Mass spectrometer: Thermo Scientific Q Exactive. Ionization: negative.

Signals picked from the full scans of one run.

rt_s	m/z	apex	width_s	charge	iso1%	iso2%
439	926.343	6.4e4	31	-	-	-
439	781.008	6.4e4	26	-	-	-
439	588.660	6.4e4	36	-	-	-
439	782.007	5.9e4	23	3	159	-
439	497.991	5.7e4	27	-	-	-
439	540.497	5.0e4	24	-	-	-
439	819.008	4.5e4	16	-	-	-
439	703.500	4.4e4	21	-	-	-
439	620.002	4.1e4	13	-	-	-
440	146.967	3.5e5	30	-	-	-
440	437.486	3.3e5	27	-	-	-
440	438.485	2.6e5	27	-	-	-
440	783.005	1.8e5	27	-	-	-
440	697.995	1.5e5	27	-	-	-
440	307.974	1.3e5	31	-	-	-
440	410.652	1.2e5	27	-	-	-
440	360.977	1.2e5	30	-	-	-
440	70.926	1.1e5	27	-	-	-
440	659.997	1.0e5	30	-	-	-
440	660.663	9.9e4	26	-	-	-
440	766.669	9.6e4	30	-	-	-
440	571.991	9.1e4	31	-	-	-
440	447.984	8.7e4	26	-	-	-
440	925.677	8.7e4	27	-	-	-
440	839.502	8.5e4	26	-	-	-
440	800.007	8.4e4	29	-	-	-
440	604.997	7.5e4	21	-	-	-
440	499.988	7.2e4	30	-	-	-
440	235.049	6.7e4	10	-	-	-
440	841.334	6.4e4	10	-	-	-
440	693.669	5.6e4	6	-	-	-
440	273.484	4.9e4	24	-	-	-
440	919.506	4.3e4	14	-	-	-
441	497.659	4.1e5	27	-	-	-
441	693.336	2.8e5	27	-	-	-
441	445.987	2.6e5	26	-	-	-
441	333.477	1.5e5	27	-	-	-
441	732.000	1.4e5	21	-	-	-
441	839.337	1.4e5	29	-	-	-
441	141.029	1.3e5	30	-	-	-
441	570.992	1.3e5	20	-	-	-
441	70.965	1.2e5	16	-	-	-
441	143.027	1.2e5	30	-	-	-
441	462.324	1.0e5	26	-	-	-
441	87.999	9.6e4	29	-	-	-
441	72.963	9.3e4	30	-	-	-
441	764.672	8.7e4	14	-	-	-
441	483.319	7.8e4	21	-	-	-
441	194.065	7.1e4	31	-	-	-
441	89.997	6.6e4	29	-	-	-
441	924.347	6.2e4	9	-	-	-
441	804.001	6.1e4	31	-	-	-
441	944.677	5.8e4	21	-	-	-
441	929.007	4.7e4	16	-	-	-
441	198.062	4.7e4	26	-	-	-
443	836.009	3.1e5	29	-	-	-
443	276.479	2.5e5	27	-	-	-
443	496.993	2.5e5	26	-	-	-
443	516.991	2.3e5	29	3	97	-
443	434.491	2.3e5	27	-	-	-
443	785.002	2.1e5	26	1	45	44
443	300.984	1.8e5	27	-	-	-
443	640.998	1.3e5	19	-	-	-
443	834.011	1.2e5	23	-	-	-
443	443.324	1.2e5	26	-	-	-
443	499.323	9.9e4	26	-	-	-
443	730.668	9.1e4	24	3	88	-
443	678.331	7.9e4	36	-	-	-
443	945.344	7.3e4	27	-	-	-
443	587.328	6.8e4	26	-	-	-
443	928.340	6.3e4	13	-	-	-
443	442.659	6.3e4	10	-	-	-
443	841.999	6.2e4	37	-	-	-
443	799.341	5.9e4	19	-	-	-
443	566.999	5.0e4	19	-	-	-
443	918.011	4.7e4	10	2	88	-
443	819.671	4.5e4	20	-	-	-
443	358.480	4.4e4	20	-	-	-
443	387.479	4.3e4	20	-	-	-
444	435.489	3.8e5	27	-	-	-
444	302.981	3.6e5	27	-	-	-
444	488.492	3.6e5	29	-	-	-
444	500.987	2.8e5	30	-	-	-
444	466.983	2.6e5	30	-	-	-
444	77.015	2.6e5	53	-	-	-
444	492.486	2.3e5	30	-	-	-
444	487.494	2.0e5	29	-	-	-
444	380.489	1.9e5	27	-	-	-
444	553.324	1.8e5	27	-	-	-
444	519.986	1.5e5	27	-	-	-
444	542.494	1.4e5	29	-	-	-
444	784.337	1.4e5	27	-	-	-
444	447.318	1.4e5	26	-	-	-
444	835.342	1.3e5	27	-	-	-
444	944.011	1.3e5	30	1	68	75
444	785.669	1.1e5	21	3	88	-
444	176.952	1.1e5	31	-	-	-
444	429.651	1.1e5	27	-	-	-
444	766.003	1.1e5	21	-	-	-
444	356.483	9.9e4	29	-	-	-
444	871.344	9.6e4	26	-	-	-
444	765.338	9.6e4	27	-	-	-
444	190.054	9.5e4	6	-	-	-
444	803.336	9.5e4	30	-	-	-
444	329.981	9.1e4	30	-	-	-
444	479.325	8.9e4	29	-	-	-
444	874.672	8.9e4	37	-	-	-
444	927.008	8.7e4	33	-	-	-
444	519.320	7.8e4	26	-	-	-
444	875.337	7.3e4	30	-	-	-
444	249.978	6.2e4	26	-	-	-
444	572.989	5.3e4	19	-	-	-
444	942.679	5.2e4	20	-	-	-
444	876.002	5.1e4	21	-	-	-
444	603.665	5.1e4	19	-	-	-
444	608.326	5.0e4	10	-	-	-
444	820.337	4.9e4	20	-	-	-
444	465.652	4.1e4	11	-	-	-
446	836.674	2.4e5	30	-	-	-
446	479.991	1.4e5	27	-	-	-
446	140.922	1.4e5	30	-	-	-
446	142.918	1.4e5	26	-	-	-
446	70.927	1.3e5	26	-	-	-
446	87.946	1.1e5	31	-	-	-
446	486.495	1.0e5	27	-	-	-
446	72.923	1.0e5	31	-	-	-
446	195.888	9.5e4	33	-	-	-
446	386.480	9.4e4	29	-	-	-
446	545.489	9.1e4	27	1	57	-
446	328.983	9.0e4	27	-	-	-
446	872.009	8.8e4	29	-	-	-
446	278.477	8.3e4	29	-	-	-
446	675.668	7.7e4	26	-	-	-
446	838.338	7.3e4	23	-	-	-
446	193.893	7.1e4	33	-	-	-
446	639.001	6.7e4	20	-	-	-
446	586.663	6.6e4	21	-	-	-
446	639.667	6.3e4	23	-	-	-
446	589.325	6.0e4	26	-	-	-
446	335.125	6.0e4	16	-	-	-
446	943.345	5.7e4	30	-	-	-
446	764.007	5.3e4	17	-	-	-
446	511.999	5.1e4	24	-	-	-
446	494.483	4.8e4	27	-	-	-
446	891.508	4.5e4	17	-	-	-
447	359.979	2.0e5	27	-	-	-
447	409.320	1.4e5	27	-	-	-
447	783.671	1.4e5	26	-	-	-
447	873.341	1.0e5	27	-	-	-
447	606.993	7.5e4	31	-	-	-
447	131.035	5.4e4	65	-	-	-
447	644.326	4.8e4	9	-	-	-
447	197.884	4.5e4	27	-	-	-
447	379.490	4.3e4	17	-	-	-
447	225.051	4.1e4	19	-	-	-
449	436.488	4.3e5	27	-	-	-
449	410.985	4.0e5	29	-	-	-
449	695.998	4.0e5	27	-	-	-
449	445.321	3.5e5	26	-	-	-
449	491.488	3.5e5	29	-	-	-
449	275.481	2.9e5	27	-	-	-
449	352.989	2.8e5	29	-	-	-
449	428.319	2.5e5	29	-	-	-
449	426.323	2.2e5	29	-	-	-
449	428.985	2.1e5	27	-	-	-
449	326.487	2.0e5	30	-	-	-
449	551.327	1.9e5	26	-	-	-
449	730.002	1.8e5	30	-	-	-
449	480.657	1.7e5	26	-	-	-
449	443.990	1.6e5	27	-	-	-
449	481.323	1.5e5	27	-	-	-
449	544.491	1.5e5	26	-	-	-
449	496.328	1.4e5	27	-	-	-
449	518.655	1.3e5	27	-	-	-
449	569.994	1.3e5	27	-	-	-
449	802.003	1.2e5	23	-	-	-
449	408.655	1.1e5	27	-	-	-
449	658.000	1.0e5	13	-	-	-
449	276.931	1.0e5	36	-	-	-
449	784.004	9.5e4	27	-	-	-
449	801.339	9.5e4	26	-	-	-
449	767.335	9.4e4	27	-	-	-
449	834.676	8.7e4	26	-	-	-
449	549.996	8.4e4	24	-	-	-
449	390.987	8.3e4	21	-	-	-
449	925.011	7.1e4	21	-	-	-
449	781.674	6.7e4	40	-	-	-
449	468.980	6.6e4	30	-	-	-
449	661.993	5.9e4	10	-	-	-
449	198.970	5.4e4	31	-	-	-
449	870.678	5.3e4	29	-	-	-
449	656.669	5.2e4	10	-	-	-
449	222.010	4.8e4	13	-	-	-
449	151.040	4.3e4	9	-	-	-
449	314.905	4.0e4	6	-	-	-
449	787.664	4.0e4	10	-	-	-
450	838.005	4.3e5	29	1	38	-
450	694.001	4.0e5	27	-	-	-
450	500.322	3.8e5	27	-	-	-
450	426.988	3.1e5	27	-	-	-
450	516.658	2.5e5	26	-	-	-
450	385.482	2.4e5	27	-	-	-
450	692.670	2.2e5	27	-	-	-
450	446.653	2.2e5	27	-	-	-
450	659.331	1.3e5	16	-	-	-
450	459.994	1.2e5	27	-	-	-
450	413.980	1.2e5	29	-	-	-
450	692.004	1.2e5	24	-	-	-
450	164.035	1.1e5	9	-	-	-
450	802.669	1.0e5	23	-	-	-
450	838.505	9.8e4	26	2	165	-
450	658.666	9.6e4	27	-	-	-
450	874.006	9.2e4	27	-	-	-
450	694.334	8.8e4	27	-	-	-
450	132.954	7.9e4	52	-	-	-
450	841.001	7.5e4	27	-	-	-
450	606.328	7.0e4	26	-	-	-
450	944.509	6.6e4	29	-	-	-
450	461.658	6.6e4	24	-	-	-
450	623.331	6.3e4	14	-	-	-
450	585.996	6.2e4	10	-	-	-
450	355.484	6.2e4	30	-	-	-
450	257.925	5.8e4	24	-	-	-
450	440.482	5.5e4	26	-	-	-
450	980.677	5.4e4	23	-	-	-
450	679.660	4.8e4	16	-	-	-
450	229.956	4.7e4	26	-	-	-
451	481.988	1.5e5	27	-	-	-
451	405.992	1.4e5	30	-	-	-
451	178.949	1.4e5	43	-	-	-
451	550.662	1.3e5	24	-	-	-
451	196.063	9.2e4	30	-	-	-
451	197.958	7.0e4	39	-	-	-
451	424.991	6.5e4	23	-	-	-
451	331.978	5.0e4	17	-	-	-
453	274.483	1.9e5	27	-	-	-
453	231.953	7.0e4	30	-	-	-
453	534.323	5.0e4	10	-	-	-
453	981.341	4.2e4	6	-	-	-
454	384.483	4.3e5	29	-	-	-
454	252.973	3.9e5	30	-	-	-
454	110.917	3.7e5	30	-	-	-
454	552.659	2.2e5	27	-	-	-
454	277.478	1.6e5	27	-	-	-
454	515.326	1.6e5	26	-	-	-
454	425.657	1.4e5	26	-	-	-
454	406.991	1.3e5	29	-	-	-
454	464.320	1.3e5	26	-	-	-
454	554.656	1.2e5	24	-	-	-
454	141.973	9.4e4	29	-	-	-
454	642.995	9.1e4	26	-	-	-
454	143.970	9.0e4	29	-	-	-
454	498.657	8.3e4	24	-	-	-
454	411.318	8.2e4	21	-	-	-
454	587.995	8.0e4	27	-	-	-
454	604.331	6.8e4	26	-	-	-
454	254.970	6.4e4	31	-	-	-
454	693.668	6.0e4	11	-	-	-
454	334.475	4.4e4	11	-	-	-
454	112.914	4.3e4	7	-	-	-
456	332.478	4.1e5	30	-	-	-
456	427.654	3.3e5	27	-	-	-
456	465.985	2.7e5	29	-	-	-
456	444.656	2.4e5	26	-	-	-
456	697.330	2.3e5	29	-	-	-
456	258.921	1.6e5	36	-	-	-
456	676.999	1.6e5	26	-	-	-
456	553.991	1.5e5	24	-	-	-
456	304.978	1.5e5	27	-	-	-
456	463.655	1.2e5	26	-	-	-
456	641.664	1.2e5	23	-	-	-
456	514.661	1.0e5	27	-	-	-
456	570.992	1.0e5	7	-	-	-
456	502.319	8.9e4	27	-	-	-
456	430.316	8.6e4	26	-	-	-
456	194.976	8.4e4	31	-	-	-
456	108.029	8.3e4	40	-	-	-
456	201.967	7.9e4	29	-	-	-
456	392.318	7.6e4	24	-	-	-
456	129.940	7.5e4	30	-	-	-
456	222.077	7.3e4	9	-	-	-
456	733.330	6.5e4	10	-	-	-
456	804.667	6.2e4	19	-	-	-
456	691.339	5.0e4	13	-	-	-
457	329.092	1.8e5	13	-	-	-
457	158.082	1.7e5	12	-	-	-
457	159.085	1.5e5	29	-	-	-
457	70.965	1.1e5	14	-	-	-
457	143.028	1.0e5	14	-	-	-
457	141.030	9.8e4	17	-	-	-
457	70.927	9.5e4	10	-	-	-
457	140.923	9.2e4	10	-	-	-
457	142.919	9.0e4	10	-	-	-
457	72.993	8.9e4	74	-	-	-
457	183.999	7.8e4	34	-	-	-
457	196.064	7.4e4	14	-	-	-
457	72.923	7.1e4	10	-	-	-
457	87.946	6.7e4	10	-	-	-
457	195.889	6.5e4	10	-	-	-
457	112.999	6.4e4	37	-	-	-
459	198.954	2.7e5	36	-	-	-
459	144.066	7.3e4	24	-	-	-
459	182.002	7.1e4	36	-	-	-
459	235.005	5.0e4	43	-	-	-
459	264.018	4.9e4	6	-	-	-
460	312.908	1.5e5	32	-	-	-
460	237.003	7.4e4	37	-	-	-
460	314.905	5.8e4	23	-	-	-
460	200.931	5.5e4	14	-	-	-
461	128.892	1.0e5	16	-	-	-
461	88.004	9.6e4	58	-	-	-
463	210.931	2.9e5	52	-	-	-
463	220.971	1.7e5	19	-	-	-
463	146.866	1.1e5	30	-	-	-
463	252.941	1.1e5	23	-	-	-
463	158.871	1.0e5	10	-	-	-
463	130.889	1.0e5	14	-	-	-
463	144.869	1.0e5	40	-	-	-
463	365.011	8.1e4	10	-	-	-
463	108.902	7.6e4	50	-	-	-
463	209.934	7.1e4	50	-	-	-
463	222.968	6.8e4	14	-	-	-
463	174.964	5.0e4	7	-	-	-
463	254.070	4.2e4	14	-	-	-
464	330.919	3.8e5	23	1	20	40
464	96.922	2.1e5	52	-	-	-
464	323.011	1.9e5	12	-	-	-
464	130.957	1.9e5	56	-	-	-
464	118.969	7.8e4	87	-	-	-
464	325.008	6.2e4	12	-	-	-
464	162.842	6.0e4	9	-	-	-
464	116.035	5.5e4	55	-	-	-
464	160.867	5.1e4	10	-	-	-
464	110.899	4.9e4	16	-	-	-
464	227.086	4.6e4	35	-	-	-
464	217.062	4.5e4	20	-	-	-
464	171.056	4.0e4	22	-	-	-
466	101.061	4.4e5	90	1	6	-
466	204.043	3.8e5	10	-	-	-
466	287.034	3.7e5	9	-	-	-
466	128.999	3.7e5	19	-	-	-
466	276.978	3.4e5	10	1	14	39
466	207.047	3.3e5	47	-	-	-
466	96.970	2.9e5	90	-	-	-
466	130.996	2.6e5	19	-	-	-
466	329.081	2.6e5	9	-	-	-
466	144.045	1.8e5	29	-	-	-
466	175.001	1.5e5	65	-	-	-
466	98.967	1.3e5	87	-	-	-
466	138.056	1.1e5	22	-	-	-
466	206.040	1.1e5	13	-	-	-
466	329.922	9.1e4	25	-	-	-
466	275.981	9.1e4	9	-	-	-
466	291.013	8.1e4	10	-	-	-
466	286.038	7.6e4	10	-	-	-
466	213.051	7.6e4	23	-	-	-
466	242.078	7.1e4	19	-	-	-
466	265.037	7.0e4	9	-	-	-
466	94.030	7.0e4	74	-	-	-
466	168.044	6.5e4	10	-	-	-
466	222.990	6.4e4	10	-	-	-
466	273.047	5.4e4	9	-	-	-
466	164.839	5.3e4	10	-	-	-
466	108.045	5.2e4	25	-	-	-
466	74.024	5.2e4	55	-	-	-
466	194.045	5.0e4	22	-	-	-
466	371.105	5.0e4	23	-	-	-
466	302.045	4.9e4	12	-	-	-
466	226.013	4.8e4	19	-	-	-
466	322.014	4.8e4	7	-	-	-
466	74.999	4.5e4	29	-	-	-
466	111.031	4.4e4	38	-	-	-
466	151.059	4.0e4	23	-	-	-
466	255.036	4.0e4	10	-	-	-
467	143.107	4.2e5	330	-	-	-
467	138.019	3.8e5	280	-	-	-
467	155.911	3.5e5	10	1	14	71
467	171.139	3.3e5	328	-	-	-
467	146.024	2.7e5	116	-	-	-
467	89.043	2.5e5	29	-	-	-
467	188.023	2.4e5	16	-	-	-
467	233.044	2.4e5	14	-	-	-
467	306.058	2.3e5	7	-	-	-
467	195.088	2.3e5	10	-	-	-
467	263.063	2.3e5	12	-	-	-
467	86.025	1.5e5	125	-	-	-
467	375.114	1.1e5	9	-	-	-
467	143.071	9.9e4	89	-	-	-
467	235.042	9.9e4	13	-	-	-
467	209.057	9.2e4	10	-	-	-
467	159.025	7.3e4	80	-	-	-
467	265.060	6.6e4	12	-	-	-
467	328.085	6.3e4	12	-	-	-
467	223.038	6.2e4	19	-	-	-
467	204.046	6.1e4	45	-	-	-
467	210.842	6.0e4	41	-	-	-
467	321.102	5.4e4	9	-	-	-
467	220.929	5.3e4	20	-	-	-
467	137.986	5.2e4	23	-	-	-
467	145.050	5.0e4	107	-	-	-
